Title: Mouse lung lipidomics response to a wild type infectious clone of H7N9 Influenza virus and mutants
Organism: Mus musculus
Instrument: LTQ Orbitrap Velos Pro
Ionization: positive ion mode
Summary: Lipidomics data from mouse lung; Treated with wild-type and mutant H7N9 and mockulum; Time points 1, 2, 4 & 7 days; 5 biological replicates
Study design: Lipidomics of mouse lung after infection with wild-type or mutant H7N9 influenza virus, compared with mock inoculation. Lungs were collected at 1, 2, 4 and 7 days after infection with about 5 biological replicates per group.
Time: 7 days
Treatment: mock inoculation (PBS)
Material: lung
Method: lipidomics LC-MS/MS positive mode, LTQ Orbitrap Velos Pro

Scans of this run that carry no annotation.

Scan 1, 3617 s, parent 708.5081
- above 20% of base peak: 184.0723 495.2635 551.3255 607.3882
- 5-20%: 185.0760 439.2024 663.4489

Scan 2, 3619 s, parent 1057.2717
- above 20% of base peak: 266.9766 281.0517 282.1491 341.0687 341.9623 343.0529 355.1367 356.1286 357.1038 371.0735 372.0406 373.0950 429.0725 430.1555 431.1757 445.2414 447.2418 835.7751 998.0532 1040.1063 1040.9852 1057.2772

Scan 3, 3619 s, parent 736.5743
- above 20% of base peak: 184.0726 185.0762
- 5-20%: 124.9994 186.0770

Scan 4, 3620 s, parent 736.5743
- above 20% of base peak: 184.0305 185.0363 612.6625
- 5-20%: 186.0198

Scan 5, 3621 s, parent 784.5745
- above 20% of base peak: 725.5652
- 5-20%: 601.5667 643.6521 724.8630 726.2570
- below 5%: 183.9798

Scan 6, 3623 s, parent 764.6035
- above 20% of base peak: 184.0724 185.0761
- 5-20%: 186.0768

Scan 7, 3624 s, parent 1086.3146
- above 20% of base peak: 355.0572 356.1329 429.0911 503.1740 1038.2924 1052.4076
- 5-20%: 267.0554 281.0696 341.0936 371.1857 430.1838 445.1608 460.3890 504.0213 577.1586 799.9412 836.9149 1026.9413 1037.0302 1069.0171 1069.8953
- below 5%: 617.4240

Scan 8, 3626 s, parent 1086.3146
- above 20% of base peak: 355.0290 429.1417 503.2019 1037.1749 1051.2189
- 5-20%: 281.0193 324.9749 341.0311 371.1624 445.1052 577.1339 1035.7355 1051.9878 1068.0444
- below 5%: 266.9841 415.1112 1021.5448 1026.2087

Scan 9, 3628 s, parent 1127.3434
- above 20% of base peak: 474.6677 498.3823 605.9546 616.6996 713.9641 876.1215 974.2208
- 5-20%: 341.1988 495.4527 522.8496 637.3704 732.6160 835.9811 861.1710 881.6509 920.9407 970.7268 1009.0300 1012.0713 1084.0612 1091.8164

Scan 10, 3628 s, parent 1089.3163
- above 20% of base peak: 281.0531 355.0637 356.1108 505.1960 1039.7109 1040.3553 1054.4130
- 5-20%: 282.9421 325.0098 341.2724 343.0672 357.1173 358.1014 429.2626 430.2546 431.1838 432.1755 504.2589 506.2939 882.0544 1038.7870 1070.9945

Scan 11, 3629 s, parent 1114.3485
- above 20% of base peak: 281.0565 341.0002 355.0586 356.0204 429.1709 430.0588 503.1414 504.1010 1038.3657 1052.3696 1069.6971
- 5-20%: 267.0378 267.8347 282.0831 324.9895 342.0502 371.2489 446.1278 520.2758 576.9115 578.0070 1037.5620

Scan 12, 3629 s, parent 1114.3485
- above 20% of base peak: 355.0702 1068.7998
- 5-20%: 281.0413 341.0298 429.1086 503.1698 1037.4066 1051.3749 1067.9768 1069.8534
- below 5%: 267.0872 371.1765 445.2032 577.1191

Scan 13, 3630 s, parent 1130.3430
- above 20% of base peak: 283.1784 430.0565 498.5678 500.4464 651.3586 729.6920 817.2842 902.0308 902.8851 915.9639 941.9497 968.7839 972.2325 976.6183 987.0486 1081.9640 1083.9225 1086.1753 1095.9930 1100.0839 1111.9963 1113.2341

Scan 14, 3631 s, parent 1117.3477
- above 20% of base peak: 267.0361 281.0510 355.1635 356.0407 357.0481 429.1143 430.1078 431.1476 504.1455 505.1075 1040.2610 1054.3257 1099.1901
- 5-20%: 281.9749 341.1035 358.1133 445.2879 448.2280 503.2879 506.1234 836.0667 1071.8704

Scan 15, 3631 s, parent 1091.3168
- above 20% of base peak: 157.8672 165.0490 185.9398 479.8508 492.7731 864.3472

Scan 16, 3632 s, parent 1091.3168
- above 20% of base peak: 1042.3234 1056.3812
- 5-20%: 327.0444 355.1355 356.1873 357.1741 358.0755 431.2079 432.1031 505.2838 604.7692 622.8964 928.9186 1025.5775 1054.2994 1068.6857

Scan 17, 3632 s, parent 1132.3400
- above 20% of base peak: 334.2029 528.5598 566.5892 629.0090 646.8702 762.6947 790.7032 801.7719 852.0319 861.4636 869.9586 948.8081 957.0494 969.7583 971.0110 990.7817 1001.2953 1033.2308 1037.2131 1072.6711 1097.5289 1115.1594

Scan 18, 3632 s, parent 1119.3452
- above 20% of base peak: 264.1892 357.1729 429.2707 431.1720 432.1957 505.1713 614.6957 615.7559 632.8270 633.7501 794.7738 956.7936 1042.0629
- 5-20%: 341.0388 343.0850 355.1573 356.0608 359.0306 430.1658 616.9562 1055.9967 1101.0785

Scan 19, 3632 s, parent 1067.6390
- above 20% of base peak: 787.3268 843.3901 899.4520
- 5-20%: 731.2651 955.5143

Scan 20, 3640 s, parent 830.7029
- above 20% of base peak: 668.6760
- 5-20%: 183.9773 446.3283 770.5941 771.6090 787.6096 812.7513

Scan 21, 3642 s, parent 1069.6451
- above 20% of base peak: 844.3935 845.3967 900.4557 901.4589 956.5184 957.5217
- 5-20%: 788.3304 789.3333 843.3906 1013.5837
- below 5%: 93.9331

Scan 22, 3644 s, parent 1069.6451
- above 20% of base peak: 1012.9070 1013.6713
- 5-20%: 956.6018 957.6293
- below 5%: 1014.4807

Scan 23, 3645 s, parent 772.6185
- above 20% of base peak: 184.0029 631.6278
- 5-20%: 532.4103 713.6650 729.5895 754.6719

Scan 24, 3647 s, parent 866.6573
- above 20% of base peak: 184.0104 681.6405
- 5-20%: 628.3929 784.6855 807.7152 848.9182

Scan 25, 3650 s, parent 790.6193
- above 20% of base peak: 184.0163 184.9848 605.6093
- 5-20%: 186.0002 649.5972 747.6344 772.7435

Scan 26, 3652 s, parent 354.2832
- above 20% of base peak: 103.0758 175.1095 337.2861
- 5-20%: 336.3856
- below 5%: 267.0297

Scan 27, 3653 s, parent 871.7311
- above 20% of base peak: 633.5284 686.7483 688.7080 731.7217 811.8427 812.7107 813.7131 829.6942 853.8767
- 5-20%: 184.0488 592.1328 687.7433 730.6559 755.9410 786.7616 809.8845 811.0909 828.8412 835.7706 836.8053 844.8019 855.0723

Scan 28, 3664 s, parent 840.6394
- above 20% of base peak: 184.0168 655.6570
- 5-20%: 780.7123
- below 5%: 781.7045 810.9015

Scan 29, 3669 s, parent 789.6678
- above 20% of base peak: 184.0236
- 5-20%: 185.0089 771.7253
- below 5%: 185.9944 770.6553

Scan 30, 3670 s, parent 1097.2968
- above 20% of base peak: 745.9116 778.7433 809.7312 1008.8176 1038.1951 1052.1372 1061.0078 1079.1887 1080.0116
- 5-20%: 308.2360 347.1732 523.7126 571.6823 599.8724 797.8018 799.4614 818.8646 835.7769 967.9934 979.9470 1040.0641 1061.8928

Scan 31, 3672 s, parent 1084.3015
- above 20% of base peak: 281.1691 341.1149 355.1454 371.1838 429.1666 445.0601 503.1997 1048.2695 1066.0928 1067.1211
- 5-20%: 251.1492 267.1231 297.0958 519.2462 580.7806 599.5863 600.8744 810.0856 836.9410 893.8118 1025.1178 1027.2006

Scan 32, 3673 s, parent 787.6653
- above 20% of base peak: 184.0090
- 5-20%: 185.0083 770.7170
- below 5%: 769.7179

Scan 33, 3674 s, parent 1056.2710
- above 20% of base peak: 267.0755 281.0576 341.0858 342.0948 355.1084 356.1449 371.1087 372.1952 429.1472 445.1429 446.1800
- 5-20%: 250.8291 268.0623 282.1065 297.1483 325.0935 430.1752 503.2094 504.2436 519.2257 520.1757 1038.9906

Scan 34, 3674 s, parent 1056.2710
- above 20% of base peak: 266.9778 281.0219 340.9953 355.0662 371.0832 429.1625 445.1110 519.1373
- 5-20%: 251.0560 265.0668 325.0425 503.1964
- below 5%: 297.1186 327.0264 1038.1063

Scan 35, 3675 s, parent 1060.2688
- above 20% of base peak: 266.9820 268.9717 281.0364 283.0988 341.0513 343.1183 355.0609 356.1384 357.0948 371.2007 372.1796 373.1824 374.1485 429.2541 431.1466 433.2121 445.1926 446.2464 447.2131 461.4550 1041.8058 1042.6409

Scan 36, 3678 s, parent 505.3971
- above 20% of base peak: 460.2730 487.4164 488.3901
- 5-20%: 121.0681 221.0522 281.1267 282.0750 283.0059 345.7752 375.3253 388.2119 415.2950 417.0587 445.3630 446.8749 449.3685 455.5521 459.4525 469.5377 486.5019 489.0568 497.0027

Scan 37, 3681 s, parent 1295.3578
- above 20% of base peak: 1260.9918 1261.6678
- 5-20%: 341.1391 355.4023 356.9423 371.0941 431.1279 504.4563 578.0449 593.2502 652.6920 671.5039 835.9766 1245.5891

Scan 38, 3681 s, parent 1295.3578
- above 20% of base peak: 429.2227 504.1604 1260.1281
- 5-20%: 281.0876 281.9392 341.1690 355.0882 356.2283 371.0946 415.2528 430.1175 563.1159 577.1647 726.0998 907.4911 980.2910 1211.9807 1251.4840 1259.2448 1260.8047 1276.6703
- below 5%: 328.3190

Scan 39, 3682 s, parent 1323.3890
- above 20% of base peak: 355.1522 356.0678 429.2493 431.1556 445.2148 1261.2856
- 5-20%: 281.1411 325.7729 326.9571 357.0427 371.1505 372.1765 400.0931 415.2242 430.3384 446.0785 503.1147 505.1022 725.4418 989.7465 1100.3694 1245.5138

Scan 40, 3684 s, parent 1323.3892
- above 20% of base peak: 281.1334 355.1018 429.2256 430.1560 503.1505 1119.8673 1258.8260 1260.1936
- 5-20%: 295.1259 356.1175 359.0048 372.0113 415.0137 446.1090 504.0361 504.8471 772.3713 1257.5928
- below 5%: 266.9976 326.9440 445.1065 651.1140

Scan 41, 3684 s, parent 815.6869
- above 20% of base peak: 184.0029 185.0125 797.7505
- 5-20%: 186.0177 796.7396

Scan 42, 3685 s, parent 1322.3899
- above 20% of base peak: 281.0566 341.0428 355.1017 415.0241 429.1578 503.2238 1259.2164
- 5-20%: 325.0742 371.0631 431.4258 445.1980 475.2404 774.6328 830.6371 1020.8303
- below 5%: 267.0214 614.7739 651.1586 852.8934 1008.4686

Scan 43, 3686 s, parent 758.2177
- above 20% of base peak: 149.0443 184.0724 221.0835 225.0420 239.0939 281.0501 299.0606 341.0166 344.9750 355.0686 359.0273 415.0351
- 5-20%: 167.0547 285.0085 326.9643 429.0874
- below 5%: 147.0650 400.9839 475.0020

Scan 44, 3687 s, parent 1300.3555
- above 20% of base peak: 876.7483 1265.3760

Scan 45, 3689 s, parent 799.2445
- above 20% of base peak: 184.0496 657.6874 739.5997
- 5-20%: 658.7122 740.6818 755.5981 756.6412 781.7850
- below 5%: 185.0178

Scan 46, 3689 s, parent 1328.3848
- above 20% of base peak: 356.2292 357.1819 429.2302 431.3384 505.2301 530.5626 745.4423 1265.3065 1268.6185
- 5-20%: 284.0112 342.2318 358.1293 358.9823 430.3185 432.1104 433.2720 503.5383 506.1622 507.1874 895.0421 1269.8843 1310.3806

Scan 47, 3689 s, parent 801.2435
- above 20% of base peak: 184.0229 659.6918 660.6644
- 5-20%: 185.0246 638.8547 677.6505 741.5402 757.5618 758.7094 782.7501 783.9097

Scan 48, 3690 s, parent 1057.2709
- above 20% of base peak: 267.0344 267.9886 268.9958 281.0512 282.0161 341.0953 342.1180 343.0983 355.0293 356.0994 357.0571 371.0443 372.0672 373.0738 429.2026 430.0713 431.0514 445.1670 446.2066 447.2059 521.1543 1041.4299

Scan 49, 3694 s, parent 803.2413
- above 20% of base peak: 184.0076 759.6202 760.5903
- 5-20%: 184.8927 661.6919 662.6321 678.7917 679.6359 743.6648 744.7190 784.9019 785.7507

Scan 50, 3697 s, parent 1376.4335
- above 20% of base peak: 616.4487 746.5779 751.9535 940.1447 1011.8842 1249.2314 1266.2427 1291.7094 1316.1010 1318.4982 1358.3698
- 5-20%: 1230.9801 1358.9971

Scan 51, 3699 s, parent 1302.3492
- above 20% of base peak: 93.8780 104.9731 154.8613 163.8884 167.8720 280.1688 333.3500 337.7319 357.3693 402.4752 417.3553 465.4130 500.8412 634.7075 690.0158 785.7540 1018.3104 1157.8431 1235.7930 1258.5367 1262.9376 1297.7949

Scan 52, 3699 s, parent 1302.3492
- above 20% of base peak: 994.9503

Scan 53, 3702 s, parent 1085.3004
- above 20% of base peak: 281.1357 341.1196 356.1605 371.1674 431.0988 445.2546 603.2299 869.9263 956.0051 1027.2395 1028.3026 1049.4072 1067.9619 1068.8721 1072.8326
- 5-20%: 343.0817 355.1771 430.2866 604.6906 829.6948 963.8909 997.9412

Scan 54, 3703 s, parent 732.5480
- above 20% of base peak: 184.0010 364.2253 591.5991
- 5-20%: 365.2266 369.3332 392.2459 393.3367 420.2959 714.6503
- below 5%: 394.2769

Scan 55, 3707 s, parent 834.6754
- above 20% of base peak: 776.6742
- 5-20%: 446.4214 649.5955 652.7380 747.6417 774.6926 775.6758

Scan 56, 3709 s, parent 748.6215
- above 20% of base peak: 184.0349 364.2637
- 5-20%: 385.2745 607.6401 730.6659

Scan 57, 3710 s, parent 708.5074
- above 20% of base peak: 184.0725 495.2640 551.3261 607.3889
- 5-20%: 408.3160 410.3329 603.5240 663.4510
- below 5%: 185.0763 409.3246

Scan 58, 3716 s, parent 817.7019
- above 20% of base peak: 184.0161 184.9811
- 5-20%: 185.9919 798.8088 799.7906
- below 5%: 757.6052 758.5911

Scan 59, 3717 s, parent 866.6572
- above 20% of base peak: 183.9587 681.6780
- 5-20%: 725.7556 784.6125 807.6272 848.7489

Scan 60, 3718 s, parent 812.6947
- above 20% of base peak: 184.0723
- 5-20%: 95.0572 179.0210 185.0761 188.1268 207.9961 264.2678 318.7142 445.7680 451.7232 506.7187 585.0289
